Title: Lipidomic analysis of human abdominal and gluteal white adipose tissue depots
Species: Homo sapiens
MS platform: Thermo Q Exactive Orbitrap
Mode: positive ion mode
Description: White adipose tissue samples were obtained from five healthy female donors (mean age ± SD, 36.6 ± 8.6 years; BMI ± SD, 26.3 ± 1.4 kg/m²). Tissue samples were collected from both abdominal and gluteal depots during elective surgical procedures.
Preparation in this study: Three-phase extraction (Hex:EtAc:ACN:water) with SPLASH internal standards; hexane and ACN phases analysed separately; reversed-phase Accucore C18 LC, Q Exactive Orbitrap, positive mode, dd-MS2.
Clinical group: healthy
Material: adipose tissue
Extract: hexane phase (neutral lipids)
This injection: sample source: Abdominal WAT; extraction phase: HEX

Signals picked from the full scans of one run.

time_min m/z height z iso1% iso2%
31.29 267.1577 9.5e4 - - -
31.29 668.5472 9.3e4 - - -
31.29 453.3988 9.0e4 - - -
31.29 727.6286 8.9e4 - - -
31.29 508.3857 8.4e4 - - -
31.29 665.4615 8.3e4 - - -
31.29 565.8196 8.1e4 - - -
31.29 255.1958 8.1e4 - - -
31.29 741.6437 7.9e4 - - -
31.29 337.2163 7.7e4 - - -
31.29 610.9161 6.9e4 - - -
31.34 820.7793 1.2e5 - - -
31.34 550.2186 1.0e5 - - -
31.34 751.6290 8.5e4 - - -
31.34 514.8762 8.0e4 - - -
31.38 818.7819 1.7e5 - - -
31.38 298.3473 1.3e5 - - -
31.38 381.2254 1.0e5 - - -
31.42 685.4367 2.5e5 - - -
31.42 699.5970 8.8e4 - - -
31.42 793.7123 7.8e4 - - -
31.47 442.3021 2.1e5 - - -
31.47 337.2352 1.1e5 - - -
31.47 341.0941 8.7e4 - - -
31.51 740.7657 1.0e5 - - -
31.51 522.3858 9.6e4 - - -
31.51 497.8316 8.4e4 - - -
31.56 424.3640 3.6e5 - - -
31.56 385.1547 1.8e5 - - -
31.56 674.7755 1.5e5 - - -
31.56 311.2575 1.5e5 - - -
31.56 513.4201 1.1e5 - - -
31.56 260.9493 9.6e4 - - -
31.56 307.1905 7.4e4 - - -
31.60 377.3269 1.1e5 - - -
31.60 917.7998 9.4e4 - - -
31.60 601.5217 9.3e4 - - -
31.60 303.1582 8.1e4 - - -
31.60 767.7852 7.7e4 - - -
31.65 838.7485 8.5e4 - - -
31.65 352.9844 8.1e4 - - -
31.69 616.8167 2.4e5 - - -
31.69 261.0773 1.8e5 - - -
31.69 488.9566 1.3e5 - - -
31.69 285.2985 9.3e4 - - -
31.73 684.8041 2.2e5 - - -
31.73 299.1470 7.9e4 - - -
31.73 541.4513 7.8e4 - - -
31.78 623.3050 7.6e4 - - -
31.78 605.5513 7.5e4 - - -
31.78 285.2065 7.0e4 - - -
31.82 348.9906 2.3e5 - - -
31.87 337.2739 6.6e4 - - -
31.91 637.5619 9.5e4 - - -
31.91 478.1791 9.3e4 - - -
31.91 835.7682 7.5e4 - - -
31.91 263.0819 7.2e4 - - -
31.96 420.9687 9.0e4 - - -
31.96 885.7859 8.9e4 - - -
31.96 699.5973 8.8e4 - - -
31.96 453.3986 8.5e4 - - -
32.00 337.2164 7.2e4 - - -
32.09 478.9278 7.8e4 - - -
32.13 441.2985 6.9e5 - - -
32.13 546.8323 4.6e5 - - -
32.13 354.8949 3.8e5 - - -
32.13 682.8070 3.1e5 - - -
32.13 888.7660 2.1e5 - - -
32.13 385.2354 1.5e5 - - -
32.13 289.1780 1.0e5 - - -
32.13 363.3110 9.0e4 - - -
32.13 911.8002 8.3e4 - - -
32.13 352.2468 8.2e4 - - -
32.13 359.8593 7.8e4 - - -
32.18 352.8980 1.2e6 - - -
32.18 393.2994 8.4e5 - - -
32.18 468.3905 4.3e5 - - -
32.18 302.1448 3.7e5 - - -
32.18 421.8891 1.1e5 - - -
32.18 742.7627 1.0e5 - - -
32.22 260.9494 8.9e4 - - -
32.22 586.8714 7.8e4 - - -
32.22 550.4922 6.9e4 - - -
32.27 429.2409 6.8e5 1 30 -
32.27 354.2854 2.4e5 - - -
32.27 659.2885 1.6e5 - - -
32.27 335.2212 8.3e4 - - -
32.27 286.9076 8.3e4 - - -
32.31 478.8447 4.8e5 - - -
32.31 429.2620 2.0e5 - - -
32.31 284.9938 1.4e5 - - -
32.31 686.4402 1.3e5 - - -
32.31 886.7660 1.2e5 - - -
32.31 619.3529 9.8e4 - - -
32.35 750.7944 2.3e5 - - -
32.35 518.8842 8.1e4 - - -
32.35 299.1472 7.6e4 - - -
32.40 455.3141 1.6e5 - - -
32.44 425.2156 3.4e5 - - -
32.44 565.8197 9.3e4 - - -
32.49 437.8759 3.7e5 - - -
32.49 505.8639 2.9e5 - - -
32.49 349.0606 2.6e5 - - -
32.49 954.7570 9.8e4 - - -
32.49 371.3273 8.7e4 - - -
32.53 573.8512 2.8e5 - - -
32.53 311.9295 2.6e5 - - -
32.53 641.8387 2.5e5 - - -
32.53 569.4343 2.0e5 - - -
32.53 709.8261 1.9e5 - - -
32.53 777.8136 1.9e5 - - -
32.53 391.1078 1.9e5 - - -
32.53 342.3736 1.8e5 - - -
32.53 281.1739 1.4e5 - - -
32.53 425.1351 1.4e5 - - -
32.53 916.7963 1.4e5 - - -
32.53 845.8009 1.2e5 - - -
32.53 439.8726 1.2e5 - - -
32.57 304.3003 1.7e6 1 25 -
32.57 488.8734 1.6e6 - - -
32.57 326.3785 1.5e6 1 27 -
32.57 556.8610 1.3e6 1 8 32
32.57 624.8484 1.2e6 - - -
32.57 692.8358 1.0e6 1 14 30
32.57 447.9048 1.0e6 - - -
32.57 760.8232 7.9e5 - - -
32.57 379.9171 6.8e5 - - -
32.57 423.1997 6.7e5 1 21 -
32.57 828.8107 6.4e5 - - -
32.57 259.1329 6.2e5 - - -
32.57 651.8676 6.0e5 - - -
32.57 451.2311 5.8e5 1 32 -
32.57 422.8824 5.8e5 - - -
32.57 896.7989 5.0e5 - - -
32.57 299.1106 4.7e5 - - -
32.57 490.8703 4.4e5 - - -
32.57 626.8456 3.6e5 - - -
32.57 964.7848 3.6e5 - - -
32.57 365.1060 3.5e5 - - -
32.57 890.7808 3.5e5 1 65 -
32.57 332.3316 3.3e5 - - -
32.57 343.2957 3.0e5 - - -
32.57 340.3579 2.6e5 - - -
32.57 417.3461 2.4e5 - - -
32.57 762.8211 2.3e5 - - -
32.57 830.8088 2.3e5 - - -
32.57 350.9876 2.2e5 - - -
32.57 918.8115 1.9e5 - - -
32.57 865.7696 1.6e5 - - -
32.57 258.1364 1.5e5 - - -
32.57 904.7569 1.4e5 - - -
32.57 651.3361 1.3e5 - - -
32.57 913.7856 1.0e5 - - -
32.57 838.7530 9.3e4 - - -
32.62 736.8584 1.5e6 - - -
32.62 804.8456 1.4e6 - - -
32.62 383.2047 1.3e6 - - -
32.62 1110.7896 1.3e6 - - -
32.62 872.8329 1.1e6 - - -
32.62 256.9624 9.5e5 - - -
32.62 1178.7776 9.0e5 - - -
32.62 940.8209 8.3e5 - - -
32.62 515.8927 8.1e5 - - -
32.62 668.8717 8.0e5 - - -
32.62 270.9781 7.9e5 - - -
32.62 583.8802 7.4e5 - - -
32.62 273.1677 6.6e5 - - -
32.62 460.9251 5.5e5 - - -
32.62 719.8550 5.3e5 - - -
32.62 528.9129 4.8e5 - - -
32.62 351.0998 4.3e5 1 21 -
32.62 787.8425 4.1e5 - - -
32.62 596.9003 3.9e5 - - -
32.62 855.8292 3.9e5 - - -
32.62 474.9410 3.8e5 - - -
32.62 664.8875 3.5e5 - - -
32.62 765.8373 3.5e5 - - -
32.62 1032.7721 3.2e5 - - -
32.62 923.8168 3.2e5 - - -
32.62 392.9374 3.0e5 - - -
32.62 542.9286 3.0e5 - - -
32.62 365.2778 2.9e5 - - -
32.62 610.9159 2.4e5 - - -
32.62 779.3456 2.4e5 - - -
32.62 678.9033 2.3e5 - - -
32.62 991.8045 2.3e5 - - -
32.62 406.9534 2.1e5 - - -
32.62 1059.7920 2.1e5 - - -
32.62 304.1548 2.0e5 - - -
32.62 257.1364 1.8e5 - - -
32.62 294.2409 1.5e5 - - -
32.62 479.2626 1.5e5 - - -
32.62 271.1886 1.5e5 - - -
32.62 261.1107 1.5e5 - - -
32.62 836.7344 1.4e5 - - -
32.62 457.2760 1.3e5 - - -
32.62 863.7547 1.0e5 - - -
32.62 623.3049 1.0e5 - - -
32.62 331.2096 9.6e4 - - -
32.66 446.8886 1.3e6 - - -
